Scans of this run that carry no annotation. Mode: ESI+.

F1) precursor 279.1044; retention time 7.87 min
(149.0307,1000) | (279.1041,200) | (57.0713,124) | (201.0556,90) | (136.9372,50)

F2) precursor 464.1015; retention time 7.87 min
(252.0867,1000) | (149.0272,149) | (136.0670,89) | (206.0724,53) | (343.0258,53) | (162.0827,35) | (192.0597,35) | (234.0744,35) | (279.1111,35) | (292.3373,35)

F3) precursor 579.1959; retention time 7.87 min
(304.0757,1000) | (450.1412,560) | (252.0867,372) | (375.1102,372) | (231.0504,298) | (184.0811,223) | (229.0382,223) | (561.1755,223) | (129.0628,149) | (130.0562,149) | (136.0654,149) | (177.0376,149) | (201.0457,149) | (300.0771,149)

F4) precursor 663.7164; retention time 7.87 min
(428.0561,1000) | (524.0734,837) | (136.0637,414) | (542.0878,340) | (232.0940,277) | (663.7167,158) | (444.1027,129) | (348.0861,85) | (187.1484,62) | (592.3384,46) | (592.6702,46) | (86.0988,31) | (184.0792,31) | (188.1572,31)

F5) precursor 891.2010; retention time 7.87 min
(428.0532,1000) | (524.0894,604) | (184.0811,453) | (592.3315,453) | (663.7167,453) | (669.1115,453) | (854.4484,453) | (72.0832,302) | (136.0654,302) | (216.1425,302) | (292.9143,302) | (326.2497,302) | (361.1887,302) | (428.2625,302)

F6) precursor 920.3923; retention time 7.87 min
(920.3833,1000) | (528.2092,710) | (758.3087,235) | (357.1537,234) | (298.1206,158) | (366.1522,158) | (393.1700,158) | (546.2185,158) | (204.0980,127) | (190.0860,95) | (613.1917,95) | (902.3522,95) | (168.0682,63) | (184.0716,63)

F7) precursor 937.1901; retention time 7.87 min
(734.1006,1000) | (427.0070,406) | (937.2026,406) | (184.0792,304) | (920.3918,304) | (94.9644,203) | (234.9353,203) | (242.1216,203) | (308.1006,203) | (315.3857,203) | (330.0863,203) | (367.1452,203) | (613.1986,203) | (635.1669,203)

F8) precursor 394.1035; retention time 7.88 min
(182.0864,1000) | (97.0575,637) | (394.1041,161) | (86.0401,65) | (154.0877,65) | (165.0538,65) | (223.9474,65) | (224.1493,65) | (225.8991,65) | (226.0892,65) | (226.2879,65) | (309.0758,65) | (377.2827,65) | (112.0726,32)

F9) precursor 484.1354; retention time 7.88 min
(355.0824,1000) | (177.0395,614) | (231.0482,418) | (209.0121,251) | (211.0284,251) | (235.0257,251) | (160.0139,167) | (182.0902,167) | (199.0817,167) | (257.0872,167) | (337.0756,167) | (409.0977,167) | (92.0009,84) | (130.0530,84)

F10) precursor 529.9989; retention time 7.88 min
(97.0325,1000) | (280.9078,883) | (296.9594,795) | (376.9307,795) | (529.9969,795) | (250.1092,636) | (136.0686,318) | (184.0754,318) | (200.9381,318) | (262.9087,318) | (355.0850,318) | (394.9583,318) | (415.9597,318) | (450.0338,318)

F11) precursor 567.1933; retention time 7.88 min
(308.1105,1000) | (179.0573,444) | (567.1974,174) | (76.0413,116) | (130.0578,116) | (131.0486,116) | (136.0621,116) | (233.0649,116) | (252.0800,116) | (260.1065,116) | (292.0659,116) | (322.9151,116) | (438.1050,116) | (492.1418,116)

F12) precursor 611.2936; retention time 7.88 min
(184.0773,1000) | (356.0841,146) | (112.0413,98) | (240.1074,98) | (282.0656,98) | (308.0957,98) | (421.1033,98) | (492.1450,98) | (85.0354,49) | (86.0962,49) | (125.0048,49) | (130.0578,49) | (147.0693,49) | (179.0573,49)

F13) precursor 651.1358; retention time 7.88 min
(651.1373,1000) | (184.0773,98) | (522.0966,98) | (633.1320,98) | (378.0283,73) | (226.1231,49) | (288.0711,49) | (344.0338,49) | (576.1017,49) | (633.5599,49) | (115.0830,24) | (123.8995,24) | (129.1044,24) | (130.1107,24)

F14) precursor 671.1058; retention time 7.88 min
(671.1088,1000) | (397.9860,609) | (651.1265,531) | (542.0583,293) | (290.9861,147) | (322.9631,147) | (439.0145,147) | (596.0622,147) | (72.0784,73) | (96.0508,73) | (150.0240,73) | (155.0802,73) | (181.9953,73) | (184.0869,73)

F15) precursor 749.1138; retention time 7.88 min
(651.1373,1000) | (70.0655,102) | (671.1088,68) | (706.1637,68) | (160.0317,34) | (169.1047,34) | (173.1640,34) | (206.2298,34) | (223.0481,34) | (238.1970,34) | (303.1035,34) | (314.1266,34) | (354.2275,34) | (357.1616,34)

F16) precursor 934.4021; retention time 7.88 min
(934.3995,1000) | (528.2028,137) | (651.1373,137) | (407.1926,103) | (772.3516,103) | (70.0667,69) | (236.0027,69) | (420.2068,69) | (671.7242,69) | (706.1413,69) | (706.4139,69) | (931.5106,69) | (166.8189,34) | (179.0967,34)

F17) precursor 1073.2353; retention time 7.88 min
(1073.2346,1000) | (934.4038,49) | (944.1940,49) | (1055.2034,49) | (428.0590,37) | (566.2105,37) | (646.2086,37) | (464.1341,25) | (664.2092,25) | (1053.8297,25) | (237.0856,12) | (250.1247,12) | (315.0913,12) | (330.0761,12)

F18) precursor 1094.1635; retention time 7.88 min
(1094.1550,1000) | (1073.2393,253) | (184.0773,70) | (546.1232,70) | (173.2213,35) | (196.8079,35) | (226.1442,35) | (247.9889,35) | (279.2004,35) | (291.8522,35) | (341.1673,35) | (344.2007,35) | (392.8189,35) | (440.9217,35)

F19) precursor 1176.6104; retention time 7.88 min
(1094.1411,1000) | (1094.5735,586) | (1176.6240,534) | (1094.3550,473) | (1093.9645,164) | (1094.7688,164) | (188.0628,55) | (197.9788,55) | (203.0773,55) | (230.1711,55) | (231.1187,55) | (241.7784,55) | (271.7805,55) | (284.3289,55)

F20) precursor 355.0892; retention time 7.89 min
(240.9051,1000) | (243.7513,1000) | (57.9687,500) | (116.0135,500) | (147.8150,500) | (163.0432,500) | (173.1325,500) | (186.0848,500) | (192.9938,500) | (232.9534,500) | (241.7369,500) | (242.0866,500) | (243.9576,500) | (244.2057,500)

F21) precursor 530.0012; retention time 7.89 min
(376.9307,1000) | (97.0298,909) | (280.9125,727) | (136.0654,545) | (200.9381,545) | (184.0716,364) | (216.9925,364) | (232.0962,364) | (250.1114,364) | (262.8973,364) | (296.9836,364) | (394.9527,364) | (432.0284,364) | (450.0338,364)

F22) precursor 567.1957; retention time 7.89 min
(308.1055,1000) | (179.0516,477) | (233.0714,202) | (136.0654,152) | (260.0974,152) | (131.0502,101) | (162.0273,101) | (438.0933,101) | (475.1193,101) | (492.1231,101) | (549.1028,101) | (549.2083,101) | (146.0298,51) | (147.0812,51)

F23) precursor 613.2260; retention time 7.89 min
(355.0903,1000) | (484.1372,478) | (409.1034,141) | (538.1521,138) | (231.0525,122) | (595.1739,101) | (235.0279,39) | (177.0414,38) | (466.1254,35) | (211.0284,25) | (209.0121,24)

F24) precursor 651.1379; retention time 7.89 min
(355.0930,1000) | (484.1403,607) | (613.1986,349) | (538.1521,339) | (595.1739,275) | (409.0977,163) | (231.0525,126) | (466.1194,72) | (199.0797,65) | (177.0376,47) | (211.0305,47) | (522.0870,47) | (209.0101,38) | (235.0344,38)

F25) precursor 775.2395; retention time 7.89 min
(651.1337,1000) | (484.1434,938) | (757.2487,930) | (550.1539,694) | (274.1046,521) | (98.0235,347) | (298.1206,347) | (355.0877,347) | (613.1847,347) | (739.2080,347) | (189.9834,174) | (206.0784,174) | (219.9818,174) | (231.0354,174)

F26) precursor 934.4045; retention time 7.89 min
(934.4081,1000) | (528.2222,139) | (407.1955,83) | (772.3516,83) | (204.1000,55) | (428.7280,55) | (613.1812,55) | (757.2487,55) | (775.2524,55) | (213.9127,28) | (247.2923,28) | (249.7604,28) | (255.2854,28) | (258.0728,28)

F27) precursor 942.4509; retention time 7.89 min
(842.7234,1000) | (842.9152,1000) | (934.4167,995) | (174.0639,800) | (72.0832,600) | (86.1001,600) | (183.1537,600) | (702.7656,600) | (842.5236,600) | (843.1233,600) | (862.7296,600) | (917.0309,600) | (70.0667,400) | (184.1631,400)

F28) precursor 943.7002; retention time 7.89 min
(842.5032,1000) | (842.9233,1000) | (943.7104,995) | (842.7234,800) | (842.3196,600) | (918.6829,600) | (918.8619,600) | (70.0643,400) | (72.0832,400) | (102.0575,400) | (184.0792,400) | (303.1084,400) | (367.1559,400) | (496.7450,400)

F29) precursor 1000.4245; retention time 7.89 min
(1000.4340,1000) | (186.0810,198) | (842.6990,198) | (943.6975,198) | (943.9220,198) | (201.2370,99) | (205.0870,99) | (214.7707,99) | (236.9277,99) | (360.4226,99) | (367.1479,99) | (426.1450,99) | (429.2083,99) | (444.6627,99)

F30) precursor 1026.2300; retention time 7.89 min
(1000.4340,1000) | (184.0754,333) | (188.7881,333) | (215.2529,333) | (223.8443,333) | (244.7705,333) | (271.8546,333) | (312.1471,333) | (324.3410,333) | (335.7121,333) | (425.3504,333) | (427.9398,333) | (442.1797,333) | (488.9265,333)

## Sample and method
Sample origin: Homo sapiens
MS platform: ABI Sciex 6600 TripleTOF
Preparation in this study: Cells extracted with acetonitrile:methanol:water 2:2:1 with labeled internal standards, homogenized, sonicated, dried, reconstituted in 50% acetonitrile; HILIC (BEH Amide) UPLC with TripleTOF 6600 IDA, positive mode.
Strain: MCF-7
Genotype: wild type
Material: breast cancer cells
Sample: chromatography: Reversed phase; ACQUITY UPLC BEH Amide (100 x 2.1mm,1.7um)
Dataset: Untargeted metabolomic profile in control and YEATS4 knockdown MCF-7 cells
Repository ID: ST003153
